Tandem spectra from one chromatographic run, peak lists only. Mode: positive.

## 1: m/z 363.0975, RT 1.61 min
m/z (Th),rel. int.
125.0683,9.3
139.0839,8.4
170.0475,9.0
171.0558,70.8
172.0600,3.3
196.0945,10.3
267.1332,7.4
281.0928,12.9
299.1033,100.0
300.1079,11.5
301.1032,4.6
316.1060,8.2
317.1134,8.3
363.1019,85.8

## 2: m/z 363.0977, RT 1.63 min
m/z (Th),rel. int.
125.0685,9.4
139.0842,5.7
170.0475,9.8
171.0557,73.1
172.0600,4.2
196.0953,9.9
267.1320,6.5
281.0934,12.7
299.1029,100.0
300.1065,13.6
301.1022,4.6
316.1056,4.7
317.1135,5.4
363.1010,81.3

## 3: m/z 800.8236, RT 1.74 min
m/z (Th),rel. int.
280.0969,100.0
281.0981,6.0
283.1053,6.0
345.0759,10.3
363.0870,6.4
410.1556,8.1
410.6573,4.6
540.2120,23.2
540.7141,13.4
541.2135,7.4
605.1901,4.3

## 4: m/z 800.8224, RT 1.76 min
m/z (Th),rel. int.
280.0966,100.0
281.0992,8.4
283.1049,5.4
345.0752,11.5
363.0857,7.4
410.1549,10.9
410.6566,4.4
540.2131,24.3
540.7137,18.8
541.2125,7.9
605.1898,3.1

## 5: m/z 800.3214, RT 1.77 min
m/z (Th),rel. int.
280.0964,100.0
281.0995,6.3
283.1051,3.1
345.0750,10.2
363.0862,5.6
410.1545,10.0
410.6559,4.0
540.2117,23.3
540.7141,15.7
541.2121,7.2
605.1895,3.4

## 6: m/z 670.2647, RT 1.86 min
m/z (Th),rel. int.
261.1230,5.3
280.0971,100.0
281.0998,11.0
410.1547,35.6
410.6555,14.1
411.1587,5.0
540.2164,7.7
540.7126,5.4

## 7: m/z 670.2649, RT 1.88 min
m/z (Th),rel. int.
261.1234,5.1
280.0971,100.0
281.0987,8.5
410.1552,31.8
410.6569,11.5
411.1562,4.8
540.2134,5.4
540.7151,3.9

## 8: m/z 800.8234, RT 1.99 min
m/z (Th),rel. int.
280.0958,100.0
281.0983,7.2
283.1039,10.6
345.0757,5.6
410.1552,12.6
410.6549,4.9
540.2130,23.6
540.7141,14.9
541.2131,7.9

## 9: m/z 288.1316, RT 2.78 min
m/z (Th),rel. int.
81.0449,5.5
110.0586,9.2
111.0666,4.1
123.0663,46.9
124.0741,3.3
130.0654,4.2
181.0858,3.1
187.0976,5.2
201.1128,9.4
202.1205,6.2
217.1079,4.1
229.1080,20.3
230.1158,48.3
232.0956,4.2
233.1031,20.9
245.1029,43.4
246.1101,3.4
247.1183,10.7
257.1029,37.4
258.1108,5.5
259.0822,3.3
261.0979,100.0
275.1135,65.5

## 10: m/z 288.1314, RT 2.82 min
m/z (Th),rel. int.
81.0450,5.1
110.0587,8.7
111.0664,4.1
123.0663,47.9
124.0740,3.3
181.0859,3.2
187.0972,5.3
201.1133,8.8
202.1209,5.4
217.1082,3.7
229.1080,21.5
230.1157,50.0
232.0951,4.1
233.1029,20.7
245.1030,44.2
246.1108,3.5
247.1190,11.0
257.1030,37.1
258.1104,4.9
259.0821,3.5
261.0978,100.0
275.1135,64.9
276.1205,3.5

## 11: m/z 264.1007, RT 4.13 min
m/z (Th),rel. int.
120.0802,23.4
160.0515,23.2
219.0911,100.0
247.0888,23.1
262.0977,37.6

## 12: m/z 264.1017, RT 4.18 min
m/z (Th),rel. int.
91.0545,23.6
120.0797,22.9
199.0618,21.4
219.0910,100.0
220.0977,36.1
247.0878,27.2
262.0983,39.3

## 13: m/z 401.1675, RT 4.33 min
m/z (Th),rel. int.
245.1266,3.9
271.1078,5.2
301.1187,11.4
343.1286,11.2
401.1708,100.0

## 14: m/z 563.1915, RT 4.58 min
m/z (Th),rel. int.
139.0846,6.8
245.1280,4.4
321.1307,20.2
347.1070,100.0
348.1094,16.3
349.1037,6.8

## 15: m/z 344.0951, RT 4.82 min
m/z (Th),rel. int.
139.0838,57.1
140.1431,12.8
191.0435,16.0
195.0621,10.1
196.0943,19.0
229.1539,9.3
335.0930,25.0
344.0973,100.0

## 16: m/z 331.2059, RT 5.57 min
m/z (Th),rel. int.
130.0654,3.8
144.0802,3.9
158.0847,4.8
199.1070,11.2
331.2088,100.0

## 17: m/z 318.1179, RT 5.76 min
m/z (Th),rel. int.
130.0645,4.4
171.0918,11.5
182.0833,10.7
273.1015,13.4
318.1226,100.0

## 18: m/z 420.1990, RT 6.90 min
m/z (Th),rel. int.
123.0656,6.7
130.0646,18.0
135.0666,4.4
144.0439,5.7
242.1165,7.1
245.1041,6.2
257.1018,6.9
261.0990,8.8
273.0970,6.4
275.1126,7.8
291.1445,45.1
292.1489,8.1
303.1448,100.0
304.1480,15.3
420.2032,17.3

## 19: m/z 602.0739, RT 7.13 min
m/z (Th),rel. int.
111.9846,3.9
129.9962,4.7
141.0113,18.0
144.0441,100.0
145.0475,7.6
169.0056,6.5
187.0172,10.6
255.0206,8.2
273.0329,43.5
274.0369,7.1
275.0470,10.0
284.0484,10.5
330.0542,91.0
331.0564,9.0

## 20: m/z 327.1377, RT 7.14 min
m/z (Th),rel. int.
111.9853,17.1
129.9961,3.4
141.0115,15.7
144.0441,100.0
169.0068,3.8
187.0167,6.2
255.0218,4.1
273.0326,7.0
284.0484,11.4

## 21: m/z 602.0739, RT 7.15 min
m/z (Th),rel. int.
111.9847,4.3
129.9958,7.3
141.0113,15.0
144.0440,100.0
145.0479,8.2
169.0061,4.2
187.0173,9.0
255.0216,6.2
273.0320,55.8
274.0352,9.7
275.0474,6.8
284.0493,12.0
330.0539,87.1
331.0559,14.4

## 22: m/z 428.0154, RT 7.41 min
m/z (Th),rel. int.
111.9849,5.5
144.0441,100.0
145.0476,12.3
266.9900,15.4
273.0333,24.9
285.0017,12.0
292.0057,38.1
301.0113,8.9
303.0110,11.4

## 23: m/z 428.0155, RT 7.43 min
m/z (Th),rel. int.
129.9947,5.2
144.0444,100.0
145.0482,9.8
266.9891,14.1
273.0330,27.6
285.0013,16.6
292.0062,41.8
293.0046,4.5
301.0130,15.2
303.0102,12.8
310.9797,5.9

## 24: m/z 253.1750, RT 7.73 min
m/z (Th),rel. int.
94.0285,2.8
144.0442,3.6
181.0759,2.4
207.1128,12.6
209.0704,2.7
237.0642,2.6
251.1248,4.2
253.1770,100.0

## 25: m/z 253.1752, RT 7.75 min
m/z (Th),rel. int.
94.0283,4.8
143.0605,6.1
144.0448,16.8
207.1110,14.1
251.1249,8.4
253.1777,100.0

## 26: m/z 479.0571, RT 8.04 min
m/z (Th),rel. int.
144.0441,7.1
176.0524,3.4
229.0412,3.1
251.0243,100.0
252.0273,16.0
252.1565,16.1
253.1419,6.0
257.0206,6.5

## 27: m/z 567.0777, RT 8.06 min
m/z (Th),rel. int.
86.0062,8.7
144.0441,42.4
145.0476,5.0
229.0427,100.0
230.0466,14.2

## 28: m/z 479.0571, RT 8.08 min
m/z (Th),rel. int.
144.0439,11.7
229.0423,5.2
251.0242,100.0
252.0270,13.7
252.1565,17.2
253.1409,11.6
257.0206,8.6
258.0204,5.8
266.0288,3.4
362.0348,3.7
363.0340,3.8

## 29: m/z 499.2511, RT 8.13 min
m/z (Th),rel. int.
123.0665,17.2
144.0449,7.1
209.1175,19.1
261.0983,4.9
291.1445,100.0
292.1472,17.3

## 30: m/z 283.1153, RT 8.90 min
m/z (Th),rel. int.
91.0544,11.1
119.0493,100.0
120.0532,6.3
129.0553,3.9
138.0199,4.8
209.0707,4.0
237.0662,8.7
265.0617,10.1
281.1726,52.8

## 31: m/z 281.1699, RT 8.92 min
m/z (Th),rel. int.
91.0544,3.7
119.0493,42.5
138.0188,8.6
209.0709,9.1
237.0659,17.0
265.0601,9.2
281.1725,100.0

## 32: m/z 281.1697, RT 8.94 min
m/z (Th),rel. int.
119.0495,25.1
138.0192,11.7
144.0446,4.9
181.0760,5.1
209.0711,10.5
237.0663,27.8
265.0606,18.1
281.1718,100.0

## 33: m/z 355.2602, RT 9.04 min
m/z (Th),rel. int.
70.0663,6.1
81.0706,5.8
93.0698,8.7
95.0851,9.9
105.0704,12.2
107.0858,10.3
112.0872,5.1
116.0708,11.4
119.0854,11.4
133.1008,7.5
145.1013,11.6
147.1159,6.4
157.1032,5.5
158.0925,10.1
159.1178,9.0
175.1189,8.3
199.1459,6.5
213.1634,8.8
245.1535,6.2
254.2033,7.9
355.2624,100.0

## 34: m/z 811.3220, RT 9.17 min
m/z (Th),rel. int.
409.1616,100.0
410.1650,21.6
411.1686,3.1
425.1561,27.7
426.1559,6.6

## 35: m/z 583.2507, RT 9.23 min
m/z (Th),rel. int.
105.0697,3.4
159.0648,2.8
216.1234,7.8
251.1181,6.6
280.1443,13.5
281.1487,2.5
304.1184,21.0
305.1239,3.8
306.1605,3.9
319.1279,5.9
343.1291,6.5
356.1754,3.3
374.1492,3.4
402.1826,12.5
403.1846,5.0
568.2328,6.6
583.2545,100.0

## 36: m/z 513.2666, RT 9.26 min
m/z (Th),rel. int.
123.0665,19.2
223.1330,7.4
230.1151,3.4
245.1029,3.4
261.0974,6.1
275.1141,3.4
291.1453,100.0
292.1480,14.2
513.2695,20.4

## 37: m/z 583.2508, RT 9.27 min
m/z (Th),rel. int.
216.1219,0.9
251.1174,7.3
252.1210,1.5
278.1272,1.0
280.1440,10.5
281.1480,1.8
296.1392,0.9
301.1169,0.9
304.1177,13.5
305.1207,2.8
306.1234,0.8
306.1596,1.9
307.1662,0.9
319.1288,8.5
320.1304,2.0
342.1595,0.7
343.1287,5.4
344.1310,1.2
356.1755,1.6
374.1509,1.3
384.1704,0.7
387.1587,0.9
402.1809,14.6
403.1848,4.8
404.1917,0.9
415.1912,0.8
481.2217,0.7
510.2245,0.6
524.2391,0.8
539.2649,0.8
555.2595,1.4
565.2446,1.3
566.2312,1.4
568.2324,5.6
569.2348,1.8
583.2537,100.0

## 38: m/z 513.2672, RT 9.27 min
m/z (Th),rel. int.
123.0663,15.5
223.1323,7.3
230.1169,3.5
245.1026,3.1
255.1115,3.6
261.0985,5.6
275.1144,5.3
283.1071,3.9
291.1446,100.0
292.1474,12.3
513.2690,20.0

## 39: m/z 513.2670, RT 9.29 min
m/z (Th),rel. int.
123.0663,17.6
218.0970,3.9
223.1326,10.1
230.1153,4.0
245.1028,6.0
247.1221,4.3
255.1130,9.1
261.0986,5.2
275.1146,7.8
283.1075,11.3
291.1449,100.0
292.1480,14.1
303.1127,4.7
344.1756,9.4
372.1710,6.3
398.1724,5.0
513.2697,22.2

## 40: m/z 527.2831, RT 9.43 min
m/z (Th),rel. int.
123.0664,13.8
237.1483,12.0
261.0981,4.1
291.1450,100.0
292.1480,15.4
317.1608,4.1
527.2851,4.2

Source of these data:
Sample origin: Burkholderia
Instrument: impact
Preparation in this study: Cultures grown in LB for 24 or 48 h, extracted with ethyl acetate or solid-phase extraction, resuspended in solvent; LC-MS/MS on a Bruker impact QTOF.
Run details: medium: LB; time: 48 h; extract: ethyl acetate
Title: Burkholderia trimethoprim LB
Keywords: Burkholderia, Trimethoprim
